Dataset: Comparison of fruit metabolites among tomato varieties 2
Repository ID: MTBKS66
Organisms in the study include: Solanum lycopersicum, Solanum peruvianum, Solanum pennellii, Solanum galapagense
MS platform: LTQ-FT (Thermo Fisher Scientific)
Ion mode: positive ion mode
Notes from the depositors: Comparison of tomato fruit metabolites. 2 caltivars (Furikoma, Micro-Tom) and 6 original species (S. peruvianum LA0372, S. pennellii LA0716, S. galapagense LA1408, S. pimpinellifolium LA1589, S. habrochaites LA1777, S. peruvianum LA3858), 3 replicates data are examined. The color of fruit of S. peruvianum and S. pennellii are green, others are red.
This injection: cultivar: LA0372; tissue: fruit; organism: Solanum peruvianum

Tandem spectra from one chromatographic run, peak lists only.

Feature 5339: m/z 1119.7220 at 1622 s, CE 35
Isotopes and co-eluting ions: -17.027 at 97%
pk 794.302 61
pk 1081.347 100
pk 1100.747 97

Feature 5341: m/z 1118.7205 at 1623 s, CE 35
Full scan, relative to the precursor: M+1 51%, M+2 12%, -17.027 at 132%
pk 413.390 100
pk 457.269 41
pk 479.306 34
pk 696.402 58
pk 742.826 33
pk 795.418 60
pk 850.492 35
pk 855.197 38
pk 859.953 12
pk 956.582 80
pk 987.820 25
pk 1058.637 66
pk 1066.427 67

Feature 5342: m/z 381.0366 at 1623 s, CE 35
pk 311.992 30
pk 312.978 100

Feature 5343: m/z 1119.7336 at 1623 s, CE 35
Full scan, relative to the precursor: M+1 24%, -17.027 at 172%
pk 666.447 18
pk 682.189 100
pk 762.745 59
pk 763.616 31
pk 824.672 51
pk 830.551 49
pk 1101.261 17

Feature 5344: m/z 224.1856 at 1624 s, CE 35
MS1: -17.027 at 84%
pk 159.003 10
pk 160.951 17
pk 162.107 11
pk 166.006 9
pk 178.014 19
pk 181.976 8
pk 182.906 67
pk 189.065 16
pk 189.996 10
pk 197.069 17
pk 198.850 11
pk 206.982 100
pk 208.117 88
pk 208.970 10

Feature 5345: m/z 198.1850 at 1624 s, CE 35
pk 66.998 34
pk 69.024 99
pk 79.114 33
pk 81.085 96
pk 86.104 35
pk 93.103 83
pk 100.107 57
pk 107.118 100
pk 111.112 77
pk 125.091 46
pk 142.132 14
pk 156.078 27
pk 163.169 25
pk 180.228 42

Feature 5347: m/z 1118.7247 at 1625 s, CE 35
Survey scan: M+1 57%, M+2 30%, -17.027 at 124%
pk 392.403 100
pk 437.035 11
pk 610.556 38
pk 670.330 19
pk 762.106 32
pk 955.128 81
pk 1100.298 21

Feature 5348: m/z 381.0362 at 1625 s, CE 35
pk 312.000 31
pk 312.981 100

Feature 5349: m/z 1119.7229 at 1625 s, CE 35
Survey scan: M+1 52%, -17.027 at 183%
pk 957.133 100
pk 970.127 33
pk 1021.253 27
pk 1040.873 35
pk 1101.650 15

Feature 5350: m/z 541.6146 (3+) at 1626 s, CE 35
pk 491.594 11
pk 498.101 3
pk 509.919 9
pk 525.774 6
pk 582.848 2
pk 680.420 3
pk 736.778 100

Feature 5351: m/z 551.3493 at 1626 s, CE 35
pk 210.208 10
pk 211.036 6
pk 324.175 100
pk 389.866 12
pk 404.956 11
pk 413.835 13
pk 438.350 24
pk 487.434 6
pk 494.774 21
pk 499.747 7
pk 505.818 7
pk 529.427 4
pk 532.916 27
pk 542.687 7

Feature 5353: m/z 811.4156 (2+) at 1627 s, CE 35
pk 666.203 10
pk 666.976 5
pk 680.260 39
pk 681.024 13
pk 722.800 10
pk 728.589 4
pk 736.984 100
pk 788.550 16
pk 794.036 5
pk 1066.501 6
pk 1164.660 7
pk 1165.583 13
pk 1166.508 4
pk 1222.530 8

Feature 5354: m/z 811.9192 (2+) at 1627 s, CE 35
pk 666.222 8
pk 666.914 11
pk 680.145 19
pk 680.988 44
pk 723.533 17
pk 736.732 46
pk 737.473 100
pk 788.962 26
pk 793.804 11
pk 1066.410 7
pk 1067.526 8
pk 1165.555 13
pk 1166.525 16
pk 1223.467 9

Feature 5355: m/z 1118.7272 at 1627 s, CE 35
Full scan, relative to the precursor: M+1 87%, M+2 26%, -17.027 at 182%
pk 553.249 12
pk 698.468 88
pk 793.448 29
pk 956.467 100
pk 1100.249 60

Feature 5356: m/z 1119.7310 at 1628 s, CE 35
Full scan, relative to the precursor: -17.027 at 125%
pk 469.438 20
pk 600.157 27
pk 718.277 8
pk 795.212 26
pk 939.146 46
pk 1075.375 100
pk 1087.222 12

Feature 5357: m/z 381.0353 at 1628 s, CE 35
pk 312.013 30
pk 313.023 100

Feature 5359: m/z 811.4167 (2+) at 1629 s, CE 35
pk 666.318 15
pk 680.224 46
pk 680.947 16
pk 722.834 13
pk 728.182 7
pk 736.763 100
pk 737.521 34
pk 788.308 16
pk 789.048 9
pk 794.021 9
pk 995.543 6
pk 1164.449 6
pk 1165.580 18
pk 1222.530 6

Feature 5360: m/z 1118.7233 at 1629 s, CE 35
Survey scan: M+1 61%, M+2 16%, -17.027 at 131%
pk 519.541 23
pk 534.347 6
pk 608.393 32
pk 652.857 13
pk 672.590 100
pk 795.124 79
pk 982.468 37
pk 1065.370 50
pk 1100.399 13

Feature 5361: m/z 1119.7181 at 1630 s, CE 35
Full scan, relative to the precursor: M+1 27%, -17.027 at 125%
pk 595.500 100
pk 616.030 36
pk 795.601 52
pk 993.438 92
pk 1061.524 71
pk 1068.982 80

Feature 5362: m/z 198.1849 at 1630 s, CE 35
pk 71.022 17
pk 72.021 20
pk 81.045 43
pk 83.114 100
pk 86.042 15
pk 93.130 46
pk 95.048 59
pk 97.107 89
pk 107.075 66
pk 111.145 33
pk 120.992 47
pk 156.159 20
pk 163.200 23
pk 180.206 22

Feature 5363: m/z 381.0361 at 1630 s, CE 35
pk 311.991 32
pk 312.957 100

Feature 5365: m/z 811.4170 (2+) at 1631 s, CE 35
pk 666.306 8
pk 666.976 5
pk 680.267 47
pk 681.075 12
pk 722.942 15
pk 736.959 100
pk 737.971 7
pk 788.588 21
pk 793.277 4
pk 794.109 11
pk 1066.463 10
pk 1164.512 7
pk 1165.552 16
pk 1222.492 5

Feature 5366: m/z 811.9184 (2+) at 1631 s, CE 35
pk 666.133 5
pk 666.794 10
pk 680.154 19
pk 680.939 45
pk 723.490 11
pk 736.657 31
pk 737.424 100
pk 788.989 22
pk 794.411 9
pk 1067.514 5
pk 1164.525 6
pk 1165.552 11
pk 1166.595 13
pk 1223.528 7

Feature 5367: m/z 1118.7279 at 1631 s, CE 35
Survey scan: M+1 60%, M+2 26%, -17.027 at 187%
pk 666.567 100
pk 721.606 20
pk 793.690 29
pk 795.487 34
pk 956.315 36

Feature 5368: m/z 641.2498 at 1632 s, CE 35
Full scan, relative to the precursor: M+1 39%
pk 195.021 3
pk 397.277 9
pk 429.207 26
pk 448.313 9
pk 597.228 6
pk 609.277 8
pk 613.344 21
pk 623.056 100

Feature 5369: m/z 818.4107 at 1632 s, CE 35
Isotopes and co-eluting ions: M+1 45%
pk 472.220 5
pk 642.338 4
pk 665.960 16
pk 680.035 50
pk 687.865 13
pk 722.671 8
pk 736.478 58
pk 744.354 9
pk 777.327 6
pk 778.148 39
pk 786.561 100
pk 800.762 13
pk 801.582 7
pk 808.476 4

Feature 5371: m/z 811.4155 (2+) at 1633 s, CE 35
pk 666.408 17
pk 679.751 9
pk 680.454 65
pk 722.839 16
pk 727.861 8
pk 736.536 38
pk 737.155 100
pk 788.535 29
pk 793.445 12
pk 1066.467 10
pk 1164.579 10
pk 1165.516 18
pk 1221.634 7
pk 1222.573 10

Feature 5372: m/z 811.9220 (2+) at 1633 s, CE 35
pk 666.002 8
pk 667.044 11
pk 680.360 33
pk 681.052 35
pk 723.545 15
pk 728.298 7
pk 736.616 30
pk 737.385 100
pk 738.036 24
pk 788.994 23
pk 1066.461 6
pk 1165.582 15
pk 1166.556 17
pk 1223.612 8

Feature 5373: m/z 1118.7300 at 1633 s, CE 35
pk 370.384 27
pk 561.515 22
pk 681.123 44
pk 762.348 100
pk 866.237 82
pk 937.718 29
pk 956.465 93
pk 988.806 27
pk 1083.406 25
pk 1100.472 90

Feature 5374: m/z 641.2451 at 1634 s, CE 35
pk 195.051 3
pk 260.245 5
pk 397.233 10
pk 429.288 51
pk 436.254 4
pk 448.216 7
pk 460.260 4
pk 597.215 13
pk 605.254 2
pk 609.286 11
pk 613.337 43
pk 623.145 100
